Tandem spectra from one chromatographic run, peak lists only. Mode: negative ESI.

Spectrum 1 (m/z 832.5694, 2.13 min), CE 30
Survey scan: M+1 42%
m/z|RA
283.193|10
363.254|15
364.185|8
436.282|8
659.500|5
744.486|79
750.541|38
758.542|6
758.604|35
758.633|9
780.568|14
780.608|14
782.598|32
800.541|101
800.691|11
814.619|12
832.573|999

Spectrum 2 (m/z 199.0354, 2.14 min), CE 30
m/z|RA
59.017|999
94.032|210

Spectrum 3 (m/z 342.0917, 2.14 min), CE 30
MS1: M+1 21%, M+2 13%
m/z|RA
40.021|345
61.990|375
84.008|999
111.019|718

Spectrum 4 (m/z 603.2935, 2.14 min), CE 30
m/z|RA
61.988|144
253.093|653
253.111|218
289.196|465
307.187|999
559.272|216
576.329|219

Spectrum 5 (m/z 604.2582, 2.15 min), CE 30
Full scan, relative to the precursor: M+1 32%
m/z|RA
61.988|999
253.091|24
290.179|51
307.192|26
308.192|53
308.207|53
544.288|351

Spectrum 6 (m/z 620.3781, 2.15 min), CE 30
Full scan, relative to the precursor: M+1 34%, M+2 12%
m/z|RA
59.013|38
218.100|43
236.113|36
283.241|256
327.234|999
546.344|994
561.312|20

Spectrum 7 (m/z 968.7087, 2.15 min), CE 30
m/z|RA
59.014|40
201.025|723
203.024|150
409.303|53
722.508|47
790.543|74
849.626|256
894.553|158
894.612|53
894.646|210
894.678|999
894.711|210
968.695|356

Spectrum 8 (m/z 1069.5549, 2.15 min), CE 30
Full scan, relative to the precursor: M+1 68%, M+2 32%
m/z|RA
1009.590|7
1069.562|999

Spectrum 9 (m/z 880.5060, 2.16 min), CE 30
m/z|RA
301.207|25
329.241|29
763.526|29
780.596|30
805.621|35
806.607|999
818.608|25
820.580|41
842.482|46
880.509|54

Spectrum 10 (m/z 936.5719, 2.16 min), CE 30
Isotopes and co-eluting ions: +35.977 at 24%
m/z|RA
774.530|45
814.594|58
862.542|999
862.613|24
862.641|39
876.606|23
876.635|35
936.577|105

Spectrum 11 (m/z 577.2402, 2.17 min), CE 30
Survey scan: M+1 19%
m/z|RA
253.079|47
255.227|35
299.043|38
321.067|40
339.083|299
390.196|15
462.297|95
486.222|130
513.242|184
513.263|50
513.325|67
550.301|17
577.241|999

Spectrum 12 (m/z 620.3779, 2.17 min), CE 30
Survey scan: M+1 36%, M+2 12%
m/z|RA
59.014|40
201.150|25
218.104|82
236.112|36
283.244|213
327.233|999
501.283|43
546.346|780

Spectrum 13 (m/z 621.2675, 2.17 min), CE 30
m/z|RA
284.250|25
327.230|85
328.234|133
486.232|37
513.249|77
547.344|157
577.248|999

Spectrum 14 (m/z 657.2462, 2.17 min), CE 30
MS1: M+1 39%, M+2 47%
m/z|RA
577.246|999

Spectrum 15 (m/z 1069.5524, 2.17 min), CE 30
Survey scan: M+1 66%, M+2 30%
m/z|RA
750.550|30
1066.154|7
1069.562|999

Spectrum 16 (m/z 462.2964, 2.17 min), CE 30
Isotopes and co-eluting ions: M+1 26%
m/z|RA
78.960|15
140.007|29
140.015|10
153.098|5
196.040|225
265.257|114
401.236|8
401.253|50
462.301|999

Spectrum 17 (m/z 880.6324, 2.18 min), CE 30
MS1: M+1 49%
m/z|RA
736.530|22
737.546|23
750.555|55
795.612|37
806.609|999

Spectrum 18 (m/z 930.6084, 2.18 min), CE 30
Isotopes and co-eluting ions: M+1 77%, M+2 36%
m/z|RA
327.235|172
750.546|195
811.518|35
856.576|999
930.612|236

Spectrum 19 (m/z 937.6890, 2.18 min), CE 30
m/z|RA
327.234|37
775.522|69
815.606|52
847.650|21
862.541|43
863.551|999
863.619|101
877.628|26
877.658|34
937.678|21

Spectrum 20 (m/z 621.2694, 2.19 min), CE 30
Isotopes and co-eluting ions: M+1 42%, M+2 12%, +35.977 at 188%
m/z|RA
327.236|26
328.239|67
513.248|80
547.350|88
577.247|999

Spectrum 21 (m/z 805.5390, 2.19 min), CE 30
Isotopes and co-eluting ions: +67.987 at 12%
m/z|RA
281.246|106
720.490|282
723.497|127
723.525|382
731.547|228
731.582|999
731.649|142
753.548|58
753.580|188
755.563|231
773.490|59
773.518|161
805.542|961

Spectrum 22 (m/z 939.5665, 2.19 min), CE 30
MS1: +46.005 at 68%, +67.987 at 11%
m/z|RA
61.988|81
748.531|405
750.540|999
777.543|318
780.591|143
781.616|96
818.483|391
819.552|98
862.527|234
862.571|134
864.518|234
864.553|268
865.541|955
865.569|117
865.589|168
865.643|251
876.604|67
877.539|68
877.580|270
879.662|169
936.571|209
939.578|576

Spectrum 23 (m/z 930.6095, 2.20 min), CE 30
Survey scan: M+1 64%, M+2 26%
m/z|RA
327.233|226
750.544|162
780.602|96
811.497|36
811.522|38
854.649|27
856.579|999
930.615|203

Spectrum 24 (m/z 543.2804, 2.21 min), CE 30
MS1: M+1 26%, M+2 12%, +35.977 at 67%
m/z|RA
59.015|46
99.084|98
111.046|42
129.057|112
155.079|25
227.193|119
253.092|999
289.184|437
307.177|104
307.194|640
332.258|144

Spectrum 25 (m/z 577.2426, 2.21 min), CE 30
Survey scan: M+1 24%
m/z|RA
243.188|8
253.093|8
299.053|43
373.204|29
390.187|59
390.208|20
424.155|41
443.169|21
486.201|22
486.216|16
513.246|152
562.222|71
577.247|999

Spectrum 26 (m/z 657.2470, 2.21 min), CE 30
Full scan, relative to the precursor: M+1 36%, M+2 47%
m/z|RA
513.243|21
577.247|999
621.274|24
657.249|21

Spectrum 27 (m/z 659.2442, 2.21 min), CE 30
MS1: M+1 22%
m/z|RA
513.240|42
577.247|999
579.249|257
657.502|49

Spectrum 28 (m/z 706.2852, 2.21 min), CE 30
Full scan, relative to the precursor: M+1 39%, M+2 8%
m/z|RA
577.246|999
621.271|32

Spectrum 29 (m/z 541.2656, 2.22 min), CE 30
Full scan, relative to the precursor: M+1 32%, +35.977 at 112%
m/z|RA
143.034|24
161.048|40
161.131|70
187.065|32
243.181|37
253.093|300
287.166|147
305.177|999
306.227|55
541.270|110

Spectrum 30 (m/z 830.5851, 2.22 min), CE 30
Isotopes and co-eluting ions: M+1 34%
m/z|RA
61.989|90
301.218|21
303.231|32
464.307|21
709.515|65
748.524|134
751.533|34
753.533|64
753.557|101
755.576|20
755.590|40
756.565|262
756.591|682
768.585|78
778.568|34
778.592|89
780.592|701
780.630|58
786.521|48
812.559|42
812.587|133
830.586|999

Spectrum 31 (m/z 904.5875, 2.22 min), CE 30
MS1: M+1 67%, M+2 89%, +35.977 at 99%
m/z|RA
59.015|26
301.211|119
327.228|149
722.528|92
723.508|56
723.523|139
724.529|352
785.553|135
808.604|59
808.625|59
808.642|215
830.436|40
830.486|179
830.567|999
830.654|40
882.590|20

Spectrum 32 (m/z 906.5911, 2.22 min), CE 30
m/z|RA
141.018|144
301.214|49
301.225|74
327.230|129
546.349|133
750.562|292
785.518|159
786.519|40
811.502|243
811.524|40
828.632|491
829.937|41
830.533|82
831.532|287
832.467|738
832.532|82
832.564|82
832.608|985
832.641|369
846.588|166
856.570|999
856.603|208

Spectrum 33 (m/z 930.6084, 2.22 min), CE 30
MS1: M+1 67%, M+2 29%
m/z|RA
327.233|168
750.544|132
811.514|55
856.576|999
930.619|198

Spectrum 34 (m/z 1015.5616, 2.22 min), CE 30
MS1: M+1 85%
m/z|RA
273.188|65
287.073|25
301.213|101
327.240|68
379.126|40
397.135|282
415.149|113
653.331|134
671.329|45
681.346|182
681.368|46
699.274|38
699.357|999
750.542|80
750.572|24
811.512|83
856.584|225
856.615|26
930.599|53
955.520|170
955.553|215
955.627|72

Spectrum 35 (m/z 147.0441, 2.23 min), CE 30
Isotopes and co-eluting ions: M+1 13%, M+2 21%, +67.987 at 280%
m/z|RA
61.990|999

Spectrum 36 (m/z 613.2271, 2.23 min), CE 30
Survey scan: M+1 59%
m/z|RA
537.200|60
613.227|999

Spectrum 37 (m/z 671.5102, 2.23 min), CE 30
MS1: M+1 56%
m/z|RA
140.008|6
468.411|86
567.196|12
669.395|26
671.512|999

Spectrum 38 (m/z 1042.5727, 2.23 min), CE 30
m/z|RA
84.011|243
275.197|86
301.215|240
301.226|110
379.127|270
397.136|230
397.166|46
655.327|118
655.348|133
673.330|150
673.348|224
681.344|451
681.365|256
699.327|61
699.359|335
701.372|183
722.504|93
957.545|999
982.503|145

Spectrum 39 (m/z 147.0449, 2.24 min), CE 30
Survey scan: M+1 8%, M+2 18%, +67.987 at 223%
m/z|RA
61.990|999

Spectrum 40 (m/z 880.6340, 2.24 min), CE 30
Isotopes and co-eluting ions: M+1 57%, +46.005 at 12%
m/z|RA
331.266|21
778.568|126
806.605|999
880.633|123

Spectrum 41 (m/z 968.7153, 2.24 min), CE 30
m/z|RA
201.026|319
202.992|25
203.026|93
283.272|40
327.227|54
409.308|36
409.322|96
776.553|82
780.582|33
782.587|66
818.573|42
818.609|25
849.609|35
894.605|195
894.673|999
908.536|36
908.566|36
968.720|719

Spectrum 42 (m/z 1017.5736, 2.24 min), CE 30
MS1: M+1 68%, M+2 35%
m/z|RA
275.200|138
301.213|195
379.123|109
397.131|180
655.337|400
673.343|161
681.345|374
699.356|173
700.354|53
701.364|56
752.538|27
932.526|23
957.499|23
957.556|999
968.686|50
1017.573|67

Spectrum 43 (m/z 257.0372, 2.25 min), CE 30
m/z|RA
59.015|999

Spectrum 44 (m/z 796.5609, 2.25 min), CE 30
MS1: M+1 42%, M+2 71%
m/z|RA
303.223|15
304.243|9
332.271|12
437.287|14
719.517|14
722.492|21
722.529|18
769.543|86
769.571|7
778.525|10
794.495|10
794.568|48
796.567|999

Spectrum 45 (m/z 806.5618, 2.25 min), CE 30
m/z|RA
458.251|350
458.264|117
685.518|285
721.511|585
724.520|147
732.554|958
732.575|442
732.592|737
754.564|449
756.597|150
796.561|999

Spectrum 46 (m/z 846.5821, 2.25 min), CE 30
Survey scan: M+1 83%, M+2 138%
m/z|RA
281.233|80
347.257|89
750.524|246
772.528|250
772.583|999
786.531|168
794.543|135
796.585|338
812.517|34
812.554|102
812.582|884
812.661|34
846.595|627

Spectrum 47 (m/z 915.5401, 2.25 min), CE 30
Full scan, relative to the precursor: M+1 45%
m/z|RA
161.974|20
303.226|41
722.480|21
722.516|158
723.518|999
724.502|32
724.522|48
816.542|56
816.582|34
915.537|59

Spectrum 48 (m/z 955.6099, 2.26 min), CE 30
m/z|RA
273.182|284
301.216|167
303.227|110
379.118|82
397.132|401
415.149|120
415.169|34
653.303|107
653.337|43
671.320|65
681.358|241
699.353|754
722.505|999
722.563|90
723.524|90
750.526|115
780.612|23
781.579|188
811.523|119
915.582|25

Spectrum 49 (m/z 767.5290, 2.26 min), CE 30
m/z|RA
59.015|206
301.205|199
303.226|999
304.241|300
318.233|273

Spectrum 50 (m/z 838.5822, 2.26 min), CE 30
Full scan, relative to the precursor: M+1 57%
m/z|RA
301.213|21
303.233|32
750.546|24
752.566|999
753.475|24
764.532|662
764.571|114
764.613|32
778.555|52
778.577|103
781.586|29
781.614|41
826.574|66
826.608|68

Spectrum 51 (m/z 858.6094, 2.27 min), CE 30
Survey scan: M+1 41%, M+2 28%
m/z|RA
61.989|29
283.247|21
327.231|151
456.326|27
737.546|31
738.547|21
739.519|87
764.532|36
766.542|23
782.584|31
784.578|999
796.614|65
808.626|38
814.568|37
858.608|416

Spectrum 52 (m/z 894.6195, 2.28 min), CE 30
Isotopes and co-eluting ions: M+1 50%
m/z|RA
720.492|37
780.595|359
820.584|999
854.635|43
894.614|81

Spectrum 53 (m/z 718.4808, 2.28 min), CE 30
m/z|RA
301.225|999
718.483|771

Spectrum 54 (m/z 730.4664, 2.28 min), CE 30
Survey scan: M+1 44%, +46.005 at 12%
m/z|RA
730.364|20
730.468|999
730.563|131

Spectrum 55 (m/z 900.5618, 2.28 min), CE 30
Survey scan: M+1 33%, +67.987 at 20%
m/z|RA
301.214|61
718.230|26
720.495|999
722.494|53
722.519|198
737.528|56
750.545|393
822.591|28
825.589|23
826.626|96

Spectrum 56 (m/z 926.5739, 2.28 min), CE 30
m/z|RA
141.056|105
159.007|28
160.018|28
303.215|26
303.231|160
708.511|59
722.516|939
723.509|89
746.517|999
748.537|100
748.567|80
750.528|121
750.544|60
751.535|101
752.537|281
752.560|670
752.597|30
766.597|41
780.558|41
834.546|42
908.629|89

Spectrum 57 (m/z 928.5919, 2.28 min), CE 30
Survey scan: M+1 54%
m/z|RA
722.525|25
748.526|999
750.543|67

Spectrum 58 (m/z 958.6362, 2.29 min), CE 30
m/z|RA
141.055|177
191.017|206
275.200|396
276.203|99
301.216|518
302.202|52
302.221|207
341.110|220
379.130|523
380.133|175
397.129|297
397.145|119
655.358|382
656.315|229
682.333|351
699.391|395
721.511|561
725.514|241
748.539|571
752.564|409
778.561|791
778.588|999

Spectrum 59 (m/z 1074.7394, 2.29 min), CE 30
m/z|RA
720.492|358
722.514|999
723.499|51
726.542|128
749.524|52
750.508|235
750.557|560
752.578|52
1074.743|156

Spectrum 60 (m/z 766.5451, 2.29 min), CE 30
m/z|RA
59.015|7
255.240|12
257.229|7
275.195|12
301.215|22
301.234|12
303.233|35
317.214|21
318.213|11
319.223|5
321.229|11
331.268|22
406.266|18
480.304|16
746.509|180
746.536|12
766.546|999

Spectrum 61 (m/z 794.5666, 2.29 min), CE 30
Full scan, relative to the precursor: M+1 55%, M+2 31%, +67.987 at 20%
m/z|RA
283.264|26
303.228|10
331.261|62
480.288|6
480.307|8
721.498|5
766.520|16
766.568|19
794.571|999

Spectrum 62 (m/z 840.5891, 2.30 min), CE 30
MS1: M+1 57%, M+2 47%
m/z|RA
303.230|45
766.551|999
780.588|111
790.538|40
840.582|85

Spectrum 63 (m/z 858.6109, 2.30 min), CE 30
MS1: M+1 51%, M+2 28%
m/z|RA
255.232|32
327.232|180
739.515|33
766.531|22
778.582|122
783.597|24
784.579|999

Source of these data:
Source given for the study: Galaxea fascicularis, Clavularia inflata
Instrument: ABI Sciex 6600 TripleTOF
Time: 72 h
Method: HILIC, negative mode
Material: whole coral holobiont
Treatment: heat stress (33 °C)
Sample: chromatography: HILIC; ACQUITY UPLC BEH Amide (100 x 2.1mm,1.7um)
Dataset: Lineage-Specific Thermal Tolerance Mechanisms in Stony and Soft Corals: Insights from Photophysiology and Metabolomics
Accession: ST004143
